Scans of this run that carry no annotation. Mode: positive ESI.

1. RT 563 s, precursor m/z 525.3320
115.0719 <40>
127.1074 <28>
131.0625 <29>
163.0718 <31>
177.1081 <82>
251.0525 <42>
257.2392 <46>
276.2545 <32>
281.2427 <100>
365.1320 <67>
439.3606 <29>
479.3850 <29>
506.4516 <57>
507.4286 <32>
509.4049 <60>
522.2180 <53>
522.5988 <39>
523.5949 <82>

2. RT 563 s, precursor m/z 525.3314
95.0835 <29>
107.0814 <41>
158.9650 <31>
193.1215 <31>
214.1641 <33>
223.1390 <32>
225.1869 <32>
233.0866 <31>
237.2146 <41>
270.2402 <75>
281.2465 <56>
328.9133 <29>
339.3247 <31>
479.3907 <43>
509.4107 <47>
522.5983 <100>
523.2089 <40>
523.4610 <41>

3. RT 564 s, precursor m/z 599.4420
107.0464 <10>
133.1029 <10>
159.0728 <10>
159.1129 <10>
199.2008 <10>
225.1989 <11>
233.1382 <11>
261.1086 <11>
267.2287 <15>
279.1965 <11>
281.2466 <10>
283.2601 <11>
343.1663 <11>
365.1269 <39>
411.3582 <100>
412.3583 <36>
585.5095 <14>
597.4666 <10>

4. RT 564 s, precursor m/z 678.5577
173.1500 <5>
199.1679 <5>
233.0737 <7>
233.1718 <5>
255.2293 <25>
268.1558 <5>
283.2611 <21>
284.2618 <13>
323.2910 <5>
337.1020 <62>
338.1084 <12>
365.1344 <100>
366.1352 <22>
379.2419 <6>
423.3105 <6>
675.4608 <8>
676.4985 <5>
676.6041 <11>

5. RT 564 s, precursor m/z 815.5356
115.1100 <5>
117.0885 <5>
173.1493 <6>
231.1930 <5>
243.0948 <3>
289.2323 <4>
365.1327 <75>
366.1366 <30>
367.1402 <9>
371.2371 <6>
499.3686 <3>
811.1147 <5>
811.4704 <3>
811.6089 <4>
812.0897 <62>
812.5938 <100>
813.0937 <55>
813.5950 <35>

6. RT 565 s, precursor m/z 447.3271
141.1625 <11>
149.0215 <100>
150.0256 <14>
167.0322 <46>
168.0367 <4>
195.1223 <3>
265.0557 <4>
286.3273 <4>
289.1839 <4>
307.1842 <12>
308.1912 <5>
309.2807 <4>
331.3588 <4>
337.0980 <6>
364.8828 <4>
365.1328 <10>
444.3341 <3>
445.3589 <4>

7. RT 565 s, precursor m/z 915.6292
149.0244 <10>
173.1533 <8>
189.0134 <12>
207.0980 <4>
261.1066 <4>
272.2080 <4>
299.2436 <4>
309.2830 <4>
329.1653 <12>
338.1501 <4>
469.3256 <100>
470.3284 <31>
471.3340 <15>
911.7513 <8>
912.7165 <15>
913.2197 <9>
913.6250 <4>
913.7089 <11>

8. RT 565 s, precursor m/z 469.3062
141.1645 <32>
175.0120 <36>
196.0899 <36>
199.1279 <39>
276.1585 <36>
329.1710 <100>
354.8582 <46>
408.2351 <36>
418.3760 <32>
445.2726 <32>
451.3529 <42>
455.3268 <41>

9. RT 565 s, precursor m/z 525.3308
111.0805 <30>
113.0927 <30>
141.0889 <41>
165.0813 <30>
185.1119 <32>
187.9439 <32>
209.1487 <38>
257.2440 <35>
281.2425 <100>
283.2200 <36>
309.3109 <38>
327.2100 <61>
365.1221 <33>
522.4523 <74>
522.5976 <59>
523.3616 <32>
523.4662 <39>
523.6020 <48>

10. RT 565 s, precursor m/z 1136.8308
109.0987 <13>
125.0580 <9>
125.0891 <8>
133.0960 <9>
219.2036 <11>
245.1400 <10>
309.2766 <100>
310.2766 <28>
329.2306 <9>
337.0969 <9>
365.1365 <11>
379.1394 <9>
504.3527 <8>
601.4305 <9>
611.3051 <8>
838.7588 <9>
1011.1525 <15>
1133.7007 <9>

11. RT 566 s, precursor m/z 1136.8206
99.0399 <6>
109.0994 <6>
162.1316 <5>
177.1098 <6>
178.1220 <6>
273.2458 <6>
309.2762 <100>
310.2811 <24>
311.2794 <10>
317.1683 <11>
335.1918 <5>
469.3162 <6>
545.3984 <6>
569.6909 <6>
571.4307 <7>
770.5571 <6>
1132.8135 <7>
1134.8315 <7>

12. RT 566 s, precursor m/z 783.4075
117.0918 <13>
173.1528 <10>
207.1096 <9>
216.1824 <9>
226.2594 <9>
255.2314 <18>
289.2382 <10>
302.0844 <9>
331.2107 <12>
337.1028 <100>
338.1042 <24>
365.1353 <20>
468.3030 <10>
470.3217 <9>
573.3888 <9>
779.5779 <10>
780.6552 <11>
781.5775 <16>

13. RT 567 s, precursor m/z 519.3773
135.1177 <18>
141.0868 <21>
149.0967 <22>
161.1263 <17>
163.0800 <19>
179.1479 <19>
197.1273 <16>
209.1031 <16>
251.0622 <22>
253.2026 <19>
256.2583 <16>
263.1584 <100>
299.3439 <16>
323.1700 <19>
378.2039 <16>
422.3471 <19>
477.3119 <32>
517.7922 <16>

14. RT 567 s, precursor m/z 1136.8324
93.0704 <6>
97.1046 <5>
123.1138 <5>
135.1177 <5>
137.0962 <5>
204.1875 <5>
214.1500 <6>
217.1572 <5>
249.1066 <5>
281.2438 <8>
309.1332 <5>
309.2765 <100>
310.2793 <34>
311.2816 <10>
317.1616 <5>
317.2820 <5>
433.3268 <5>
471.3965 <5>

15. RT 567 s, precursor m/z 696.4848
149.0311 <8>
173.1499 <16>
174.1530 <11>
255.2261 <15>
256.2319 <13>
305.2460 <13>
309.2722 <9>
328.3156 <9>
366.1318 <8>
445.2525 <8>
527.3990 <21>
659.5193 <11>
685.0114 <9>
685.5106 <9>
693.5302 <100>
693.6192 <12>
694.0325 <98>
694.5328 <61>

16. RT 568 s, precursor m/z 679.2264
141.1198 <3>
163.0732 <2>
255.2335 <5>
268.1300 <3>
283.2598 <10>
299.2336 <3>
337.1028 <43>
338.1028 <13>
361.2373 <3>
365.1335 <100>
366.1373 <22>
367.1368 <5>
379.2468 <3>
663.4672 <3>
676.4671 <3>
676.6168 <4>
677.5211 <3>
677.5782 <4>

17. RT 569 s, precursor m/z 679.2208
121.0987 <6>
175.1287 <3>
233.1672 <4>
261.1088 <4>
283.2599 <9>
321.1135 <3>
337.1013 <49>
338.1034 <10>
340.2623 <4>
349.2584 <4>
361.2369 <5>
365.1333 <100>
366.1371 <35>
367.1356 <7>
646.4432 <4>
663.4471 <6>
677.5063 <7>
677.6044 <4>

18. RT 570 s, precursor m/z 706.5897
117.0890 <3>
227.1970 <8>
233.0712 <2>
255.2293 <4>
269.2497 <2>
283.2613 <10>
284.2645 <6>
309.2745 <6>
310.2844 <3>
365.1333 <100>
366.1357 <21>
367.1365 <5>
702.6052 <2>
702.8344 <2>
703.5276 <3>
703.6251 <4>
703.9882 <3>
704.6192 <4>

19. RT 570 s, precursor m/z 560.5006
141.1115 <9>
189.1613 <7>
225.1873 <7>
227.1985 <17>
255.2292 <67>
256.2299 <18>
257.2339 <12>
263.2298 <7>
269.2445 <100>
270.2466 <21>
271.2590 <8>
272.2635 <7>
283.2582 <19>
316.2868 <7>
333.3048 <7>
543.4945 <34>
544.4991 <22>
557.4230 <10>

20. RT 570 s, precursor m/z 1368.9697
115.0695 <47>
115.1084 <47>
118.0963 <49>
151.1107 <56>
189.1668 <60>
235.9086 <47>
265.1396 <67>
309.2742 <100>
332.3038 <47>
365.1312 <96>
387.1791 <49>
593.4990 <51>
650.6329 <49>
730.4506 <51>
769.5296 <51>
802.7174 <82>
807.9194 <49>
1364.2533 <51>

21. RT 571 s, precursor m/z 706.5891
163.0125 <3>
173.0838 <4>
227.1085 <8>
255.1273 <4>
256.1328 <3>
261.0091 <3>
281.1359 <2>
283.1469 <15>
284.1468 <5>
309.1506 <6>
310.1535 <3>
364.9876 <100>
365.9901 <22>
366.9943 <4>
703.3461 <3>
704.2120 <2>
704.3228 <3>
704.7177 <2>

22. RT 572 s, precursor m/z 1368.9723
115.0650 <100>
212.9630 <45>
232.0899 <49>
239.0241 <55>
281.1325 <89>
283.1472 <89>
299.9390 <45>
309.1504 <85>
321.1029 <43>
527.1833 <49>
590.1577 <45>
590.2639 <53>
768.3733 <47>
795.2056 <49>
803.3091 <49>
805.0565 <55>
902.2732 <45>
1201.5078 <47>

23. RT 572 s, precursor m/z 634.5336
117.0419 <9>
124.0364 <9>
133.0289 <13>
195.0302 <12>
227.1096 <24>
255.1267 <100>
256.1319 <26>
257.1353 <17>
267.0501 <13>
283.1457 <72>
284.1498 <31>
363.1071 <28>
490.1545 <10>
593.2090 <11>
599.2855 <11>
631.2368 <19>
632.2264 <19>
632.3272 <28>

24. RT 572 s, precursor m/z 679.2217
115.0654 <4>
117.0433 <6>
173.0861 <5>
175.0580 <4>
211.0499 <4>
269.1419 <5>
283.1473 <5>
336.9669 <62>
337.9705 <15>
338.9646 <7>
363.1037 <4>
364.9872 <100>
365.9895 <31>
366.9926 <8>
675.3270 <4>
676.2538 <6>
676.3383 <7>
677.3219 <4>

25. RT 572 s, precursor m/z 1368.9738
115.0634 <100>
159.0792 <47>
173.0828 <95>
189.0775 <60>
233.0811 <79>
281.1339 <46>
299.9493 <39>
341.1390 <46>
393.1960 <44>
611.2419 <56>
649.2883 <39>
782.2614 <40>
786.1896 <39>
801.3663 <42>
804.3740 <39>
865.1134 <42>
886.0937 <40>
1299.4608 <40>

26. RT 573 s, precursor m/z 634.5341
109.0540 <15>
176.9964 <9>
199.0902 <13>
203.0247 <9>
227.1072 <23>
255.1268 <100>
256.1263 <36>
257.1423 <10>
269.1314 <22>
283.1476 <78>
284.1487 <21>
336.9610 <11>
413.7488 <9>
433.1787 <18>
434.1731 <12>
615.3179 <10>
632.2377 <14>
632.3228 <31>

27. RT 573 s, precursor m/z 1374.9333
147.0486 <6>
191.0121 <7>
209.1022 <5>
281.1368 <8>
308.1462 <5>
310.1526 <5>
314.7446 <5>
351.1088 <6>
486.0571 <6>
660.1982 <6>
810.3326 <6>
1289.0345 <10>
1369.4974 <7>
1370.4885 <21>
1371.5033 <12>
1372.3673 <8>
1372.4692 <7>
1373.4326 <100>

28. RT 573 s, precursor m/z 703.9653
163.0098 <6>
227.1077 <7>
255.1286 <6>
281.1334 <3>
283.1468 <16>
284.1499 <4>
309.1517 <21>
310.1544 <6>
311.1624 <4>
327.1615 <3>
336.9665 <3>
360.0375 <3>
364.9875 <100>
365.9916 <13>
699.7057 <3>
701.2209 <4>
702.2276 <3>
702.3398 <15>

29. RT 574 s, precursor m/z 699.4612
115.1095 <5>
163.0714 <1>
173.1514 <6>
214.1524 <4>
231.1953 <3>
243.1761 <2>
272.1937 <2>
309.2781 <6>
343.1548 <2>
429.2786 <2>
487.3210 <1>
687.4937 <4>
687.9938 <4>
695.5416 <2>
696.0089 <72>
696.5107 <100>
697.0109 <63>
697.5117 <18>

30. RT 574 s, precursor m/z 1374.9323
117.0908 <25>
173.1530 <13>
182.1219 <13>
207.1041 <12>
245.9412 <13>
281.2434 <20>
299.0654 <12>
309.2779 <13>
311.2973 <12>
343.0086 <14>
397.8268 <14>
625.4260 <13>
811.6462 <16>
1370.0186 <66>
1371.0282 <100>
1372.0360 <57>
1373.0005 <20>
1373.0486 <30>

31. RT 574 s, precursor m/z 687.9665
115.1113 <27>
117.0909 <31>
173.1520 <60>
175.1305 <16>
231.1939 <39>
233.1721 <30>
241.1970 <18>
255.2307 <36>
279.2402 <16>
281.2438 <17>
295.2599 <17>
298.7348 <15>
327.7583 <18>
365.1390 <16>
385.8006 <15>
685.0167 <100>
685.5153 <79>
686.0156 <28>

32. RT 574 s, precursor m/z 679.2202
115.1097 <4>
117.0898 <6>
173.1502 <6>
231.1953 <4>
233.1730 <5>
255.2281 <6>
283.2631 <23>
284.2620 <5>
337.1047 <39>
338.1051 <14>
339.1035 <7>
365.1329 <100>
366.1360 <27>
663.4526 <3>
676.5120 <4>
676.6055 <12>
677.5608 <5>
677.6198 <9>

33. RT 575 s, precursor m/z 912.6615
115.1126 <13>
226.9482 <12>
227.1986 <100>
228.2033 <18>
231.1894 <17>
255.2305 <83>
256.2313 <31>
269.7140 <13>
270.2246 <18>
291.2100 <12>
352.3581 <13>
365.1359 <22>
388.7705 <11>
553.3446 <12>
730.9961 <16>
908.6843 <12>
909.6905 <18>
910.7276 <14>

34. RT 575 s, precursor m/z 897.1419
117.0895 <100>
173.1539 <58>
174.1556 <46>
175.1291 <46>
233.1730 <62>
241.2188 <41>
255.2272 <37>
269.2463 <59>
283.2614 <68>
289.2371 <37>
291.2153 <38>
338.1087 <48>
351.2021 <42>
365.1344 <61>
555.4449 <40>
814.5608 <40>
894.6622 <38>
894.7098 <40>

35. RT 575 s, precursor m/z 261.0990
113.0592 <55>
122.1034 <55>
128.1071 <58>
135.0069 <50>
209.1522 <76>
225.1517 <58>
227.1609 <53>
259.0928 <53>
259.1196 <100>

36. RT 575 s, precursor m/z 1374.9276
155.1038 <15>
173.1505 <28>
249.2104 <17>
281.0607 <15>
282.2452 <15>
365.1345 <22>
412.3802 <15>
577.2430 <15>
611.5477 <14>
627.4666 <19>
698.4848 <14>
780.6079 <15>
811.5374 <15>
901.6400 <15>
1370.0320 <53>
1371.0323 <100>
1372.0391 <25>
1373.0432 <23>

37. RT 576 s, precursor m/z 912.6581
111.1202 <16>
173.1527 <21>
185.1389 <14>
227.1974 <100>
228.2007 <18>
255.2302 <48>
256.2361 <14>
261.1397 <16>
270.7306 <16>
283.2539 <30>
284.2687 <14>
323.2944 <26>
365.1374 <16>
466.3757 <15>
573.4468 <24>
575.4925 <15>
631.4097 <19>
910.7269 <23>

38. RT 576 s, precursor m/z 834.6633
108.0856 <10>
121.0972 <17>
173.1461 <10>
175.1308 <10>
217.1860 <10>
242.8481 <10>
283.2606 <10>
309.2752 <100>
310.2790 <34>
311.2825 <15>
365.1328 <45>
490.3800 <10>
493.4217 <10>
731.5530 <12>
831.6141 <25>
832.5981 <20>
832.7136 <26>
833.0908 <12>

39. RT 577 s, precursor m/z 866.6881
157.0980 <7>
201.0627 <7>
219.2006 <7>
227.1987 <28>
228.2004 <17>
255.2299 <100>
256.2317 <17>
269.2420 <11>
281.2365 <7>
283.2601 <57>
284.2654 <11>
312.2915 <8>
337.1067 <17>
642.5244 <7>
814.3295 <7>
859.6443 <7>
864.5851 <7>
864.6453 <10>

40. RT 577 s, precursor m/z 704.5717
105.0313 <10>
163.0725 <11>
199.1631 <3>
214.1868 <3>
225.1786 <4>
261.1076 <10>
281.2431 <16>
298.7313 <4>
309.2768 <32>
310.2780 <8>
337.1043 <5>
365.1335 <100>
366.1357 <17>
503.3930 <3>
689.5891 <5>
701.4916 <4>
702.5345 <4>
702.6257 <11>

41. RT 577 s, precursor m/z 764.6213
158.1263 <5>
239.1290 <5>
281.2467 <5>
283.2601 <100>
284.2642 <14>
289.2335 <7>
307.2614 <13>
323.2921 <7>
337.1025 <7>
381.3141 <5>
407.2956 <6>
421.2233 <6>
429.2643 <6>
698.9851 <7>
727.5844 <6>
761.5729 <5>
762.5279 <5>
762.6451 <14>

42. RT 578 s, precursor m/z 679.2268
115.1101 <3>
173.1539 <4>
233.0774 <3>
255.2302 <5>
269.2419 <4>
283.2602 <12>
284.2632 <3>
309.2772 <2>
337.1020 <49>
338.1028 <7>
339.1044 <3>
365.1336 <100>
366.1357 <32>
367.1371 <4>
676.4720 <3>
676.6052 <11>
677.5451 <5>
677.6047 <7>

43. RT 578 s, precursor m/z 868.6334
199.1730 <5>
227.1983 <64>
228.2019 <19>
255.2290 <100>
256.2392 <23>
270.7278 <5>
283.2600 <19>
337.1035 <5>
365.1352 <10>
589.4899 <6>
611.4091 <6>
851.6491 <6>
865.6292 <10>
866.0757 <5>
866.1791 <8>
866.6349 <8>
866.7263 <70>
867.1121 <5>

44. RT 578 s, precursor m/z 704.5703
105.0323 <5>
157.1182 <4>
163.0722 <8>
173.1495 <4>
225.1860 <3>
255.2297 <4>
264.1699 <4>
281.2452 <18>
283.2614 <6>
309.2771 <18>
310.2773 <4>
337.1009 <4>
365.1334 <100>
366.1391 <22>
503.3911 <4>
701.5353 <5>
701.6623 <5>
702.6122 <11>

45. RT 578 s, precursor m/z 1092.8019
101.0564 <5>
135.1153 <8>
145.0988 <4>
149.0553 <5>
217.1951 <4>
245.0408 <4>
246.1375 <4>
291.8579 <4>
309.2765 <100>
310.2802 <21>
311.2901 <5>
312.2906 <5>
335.2889 <5>
365.1262 <7>
485.3280 <4>
563.4749 <5>
714.4158 <4>
817.0906 <4>

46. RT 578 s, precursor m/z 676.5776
233.1707 <4>
241.2136 <6>
255.2317 <24>
261.1154 <4>
269.2449 <12>
281.2430 <9>
283.2607 <24>
285.2629 <9>
307.2607 <5>
309.2732 <8>
337.1039 <57>
338.1048 <13>
343.1476 <5>
365.1329 <100>
366.1372 <31>
477.3784 <5>
673.4994 <8>
674.5816 <6>

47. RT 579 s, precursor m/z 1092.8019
97.0634 <4>
105.0300 <6>
109.0989 <4>
133.0862 <8>
133.1053 <5>
135.1176 <5>
149.1233 <5>
261.1122 <4>
283.2678 <8>
292.1943 <5>
309.2774 <100>
310.2794 <21>
311.2827 <7>
341.2653 <4>
353.3053 <5>
444.2083 <4>
1088.7368 <5>
1090.8323 <6>

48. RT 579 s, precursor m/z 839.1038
115.1097 <22>
173.1516 <28>
227.1973 <54>
269.2457 <24>
309.2799 <100>
310.2769 <37>
311.2924 <28>
313.1977 <25>
337.1024 <43>
365.1329 <71>
501.3930 <27>
588.4612 <22>
680.6111 <29>
830.1166 <29>
834.7030 <37>
835.5377 <26>
835.7064 <59>
836.7048 <36>

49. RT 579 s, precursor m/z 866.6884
119.0831 <14>
143.1012 <9>
199.1645 <12>
200.1731 <10>
201.1279 <9>
223.1400 <10>
227.1986 <46>
255.2291 <100>
256.2302 <15>
283.2632 <20>
296.2251 <10>
343.1520 <10>
354.9786 <10>
365.1376 <16>
611.2961 <10>
722.0245 <9>
863.6318 <10>
864.7092 <15>

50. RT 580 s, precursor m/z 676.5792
105.0328 <7>
219.0715 <6>
241.2140 <11>
255.2281 <8>
256.2350 <6>
269.2436 <6>
281.2512 <5>
282.2481 <5>
283.2613 <35>
284.2655 <14>
297.2772 <5>
307.2610 <12>
337.1041 <49>
338.1082 <7>
365.1350 <100>
366.1382 <20>
383.1417 <5>
673.5331 <11>

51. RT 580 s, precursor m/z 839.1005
115.1094 <26>
173.1498 <41>
227.1990 <100>
231.1911 <36>
261.2150 <23>
269.2436 <82>
303.2399 <24>
309.2769 <89>
310.2790 <70>
311.2756 <25>
337.0999 <32>
365.1364 <69>
503.3493 <31>
535.4790 <34>
680.6218 <43>
835.5501 <40>
835.7124 <26>
836.7079 <35>

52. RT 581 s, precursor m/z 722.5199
117.0861 <9>
173.1519 <18>
261.1016 <11>
282.2482 <11>
283.2607 <100>
284.2660 <21>
285.2747 <9>
308.2670 <9>
337.1019 <14>
365.1320 <10>
381.1073 <8>
621.4147 <12>
685.5240 <8>
718.6078 <13>
719.4881 <16>
719.6269 <14>
719.9902 <10>
720.6318 <49>

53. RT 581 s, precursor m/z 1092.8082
97.0968 <6>
109.1010 <4>
121.0970 <4>
216.9257 <4>
249.1536 <5>
251.2007 <4>
262.1187 <8>
265.1467 <4>
285.1414 <4>
309.2755 <100>
310.2787 <38>
311.2850 <7>
335.3049 <6>
471.3272 <4>
555.4974 <5>
955.7380 <4>
1089.7583 <7>
1089.8340 <4>

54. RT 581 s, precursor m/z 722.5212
115.1082 <24>
117.0921 <21>
173.1543 <37>
175.1322 <20>
283.2615 <100>
284.2606 <43>
287.1995 <20>
307.2544 <21>
308.2593 <24>
365.1274 <36>
714.0419 <39>
714.5337 <33>
719.5204 <22>
719.6182 <36>
719.9887 <20>
720.2213 <27>
720.5496 <20>
720.6276 <93>

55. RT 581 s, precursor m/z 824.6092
105.0340 <8>
117.0885 <6>
141.1126 <11>
155.0812 <7>
199.1658 <9>
227.1989 <100>
228.2044 <14>
233.0776 <9>
233.1687 <6>
255.2295 <99>
256.2314 <20>
257.2294 <7>
270.2175 <6>
283.2603 <6>
337.2698 <6>
794.5045 <6>
805.6053 <6>
821.6905 <6>

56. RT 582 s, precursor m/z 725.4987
115.1087 <8>
117.0876 <6>
173.1517 <16>
174.1530 <13>
175.1275 <6>
233.1747 <7>
283.2566 <6>
284.2650 <8>
337.0990 <7>
365.1367 <6>
714.0308 <14>
721.6337 <8>
722.0323 <7>
722.3287 <11>
722.5522 <93>
722.6395 <11>
723.0518 <100>
723.5565 <41>

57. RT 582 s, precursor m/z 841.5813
115.1097 <23>
117.0911 <13>
173.1539 <20>
175.1349 <8>
227.1960 <7>
231.1951 <7>
295.2642 <6>
309.2725 <8>
337.1025 <7>
365.1358 <14>
371.2309 <8>
507.3992 <8>
662.6157 <12>
838.5348 <8>
838.6349 <100>
839.1369 <69>
839.5574 <7>
839.6367 <53>

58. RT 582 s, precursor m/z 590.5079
125.0981 <7>
145.0976 <7>
199.1670 <16>
201.1277 <7>
227.1977 <17>
255.2306 <100>
256.2308 <44>
257.2410 <11>
283.2612 <58>
285.2721 <7>
365.1387 <13>
389.3219 <20>
395.3640 <19>
396.3693 <9>
571.5254 <11>
573.5089 <29>
587.4254 <11>
588.4305 <8>

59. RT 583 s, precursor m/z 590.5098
95.0874 <9>
199.1667 <12>
227.2028 <23>
241.2202 <8>
255.2296 <100>
256.2332 <14>
269.2468 <6>
272.2082 <6>
283.2602 <58>
284.2639 <7>
295.2573 <13>
297.2787 <10>
337.0999 <7>
389.3303 <7>
395.3598 <8>
573.5028 <9>
574.5106 <7>
587.4006 <6>

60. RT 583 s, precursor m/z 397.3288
89.0617 <51>
95.0835 <51>
105.0340 <62>
109.1050 <59>
129.0676 <57>
130.1582 <54>
139.0748 <59>
149.1305 <70>
163.0772 <65>
197.1215 <51>
199.0693 <100>
214.1584 <57>
261.0991 <59>
313.1545 <62>
337.1103 <51>
395.1620 <51>
395.2489 <84>
395.3253 <49>

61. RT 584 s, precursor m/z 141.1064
112.0856 <100>
113.0848 <13>
115.9650 <16>
121.0662 <14>

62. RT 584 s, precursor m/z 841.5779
115.1097 <13>
117.0896 <18>
173.1514 <35>
231.1937 <11>
233.1764 <7>
269.2465 <7>
269.7144 <11>
291.2094 <10>
365.1421 <10>
681.6071 <8>
826.9570 <7>
830.1241 <12>
834.4521 <7>
838.6366 <91>
838.9642 <7>
839.1355 <100>
839.5787 <7>
839.6407 <71>

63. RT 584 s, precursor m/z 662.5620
95.0854 <11>
225.1781 <12>
227.1988 <30>
231.1935 <13>
241.2190 <10>
255.2321 <27>
262.2505 <10>
269.2422 <20>
282.9565 <10>
283.2616 <100>
284.2662 <25>
307.2481 <10>
309.2774 <29>
310.2791 <10>
311.2909 <14>
424.8262 <10>
477.3672 <12>
619.4671 <13>

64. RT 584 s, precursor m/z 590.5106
95.0877 <10>
213.1815 <9>
227.1953 <26>
242.2136 <9>
255.2298 <100>
256.2325 <23>
283.2593 <66>
284.2664 <32>
285.2688 <12>
290.0265 <9>
347.3297 <9>
369.7986 <10>
389.3214 <10>
390.3331 <9>
572.5359 <23>
573.5096 <21>
587.4490 <14>
588.5335 <10>

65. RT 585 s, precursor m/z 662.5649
126.1272 <6>
127.1425 <6>
165.1322 <6>
203.1693 <6>
227.1971 <38>
228.2042 <12>
233.1697 <8>
255.2320 <24>
269.2421 <7>
270.2433 <8>
281.2454 <8>
282.2456 <8>
283.2611 <100>
284.2632 <29>
302.2150 <6>
646.5638 <9>
659.5139 <6>
660.5723 <15>

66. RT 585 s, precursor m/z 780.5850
155.0610 <12>
173.1461 <12>
185.1332 <11>
199.1673 <16>
202.0531 <10>
227.2003 <100>
228.1980 <16>
231.2020 <13>
255.2301 <93>
256.2321 <23>
283.2561 <17>
337.0885 <10>
365.1289 <17>
372.2256 <13>
615.4955 <33>
665.5606 <10>
778.6352 <12>
778.6758 <17>

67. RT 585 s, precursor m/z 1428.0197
115.1099 <61>
116.1168 <67>
117.0889 <78>
128.0660 <53>
176.1397 <64>
223.8876 <58>
279.0797 <61>
285.9233 <61>
299.0574 <53>
466.3364 <56>
467.2041 <56>
471.3300 <100>
511.3546 <58>
704.6006 <67>
727.2563 <64>
843.7165 <56>
1410.0317 <67>
1425.9991 <64>

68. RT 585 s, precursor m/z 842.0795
115.1098 <13>
117.0881 <15>
133.0820 <7>
173.1523 <8>
174.1549 <6>
175.1338 <6>
185.1298 <7>
227.1956 <9>
231.1919 <9>
233.1745 <9>
261.2260 <6>
289.2361 <5>
387.2649 <7>
838.6339 <75>
839.1324 <100>
839.5512 <7>
839.6361 <56>
840.1407 <19>

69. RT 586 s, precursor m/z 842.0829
115.1098 <11>
117.0888 <14>
173.1495 <25>
175.1314 <7>
231.1928 <12>
233.1733 <9>
269.2431 <6>
291.2115 <5>
337.0963 <5>
347.2767 <5>
543.3978 <5>
662.5997 <4>
830.6291 <7>
838.6351 <77>
839.1338 <100>
839.6351 <61>
840.0123 <4>
840.1429 <23>

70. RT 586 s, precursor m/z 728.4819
115.1094 <4>
117.0909 <2>
123.1156 <3>
173.1505 <8>
174.1541 <2>
214.1517 <5>
243.1744 <2>
301.2177 <2>
309.2773 <4>
347.2782 <2>
427.2957 <4>
717.0183 <2>
717.5165 <3>
724.5635 <2>
725.0284 <63>
725.5287 <100>
726.0320 <45>
726.5316 <22>

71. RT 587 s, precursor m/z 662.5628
111.0805 <9>
213.1848 <8>
227.1977 <42>
243.1728 <10>
255.2296 <30>
269.2432 <9>
281.2451 <57>
282.2480 <11>
283.2609 <100>
284.2651 <24>
309.2742 <11>
310.2801 <7>
365.1367 <12>
577.4671 <7>
600.4546 <7>
645.5775 <11>
659.5930 <8>
660.5759 <42>

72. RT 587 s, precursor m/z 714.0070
115.1113 <42>
117.0894 <50>
134.1163 <36>
173.1506 <100>
175.1302 <43>
177.0859 <43>
231.1933 <53>
269.7231 <54>
299.2411 <43>
301.2290 <34>
309.2712 <39>
323.2523 <40>
330.2463 <34>
365.7835 <56>
401.2253 <36>
443.8459 <43>
710.5939 <40>
711.5606 <46>

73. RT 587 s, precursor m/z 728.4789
115.1098 <3>
117.0884 <3>
173.1514 <8>
231.1943 <3>
272.1904 <2>
309.2802 <2>
311.2168 <2>
427.2963 <2>
429.2808 <2>
543.3953 <2>
564.3660 <2>
679.4578 <2>
717.0171 <5>
724.5541 <3>
725.0292 <65>
725.5303 <100>
726.0303 <56>
726.5319 <18>

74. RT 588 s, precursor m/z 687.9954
177.1113 <6>
255.2345 <27>
269.2450 <7>
282.2726 <6>
283.2648 <12>
309.2762 <100>
310.2797 <19>
329.2235 <6>
401.2269 <11>
402.2270 <7>
537.2707 <6>
666.6036 <7>
684.5656 <6>
684.6282 <11>
685.4280 <8>
685.5145 <15>
685.6272 <19>
686.4188 <7>

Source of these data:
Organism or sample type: Homo sapiens
Acquired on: maXis
Study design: Skin swabs from two human subjects were collected over a grid of body sites and time points to map molecules across the skin surface. Beauty products, chemical standards, cosmetic ingredients, human cells and microbe extracts were run as references for molecular networking.
Material: skin swab
Data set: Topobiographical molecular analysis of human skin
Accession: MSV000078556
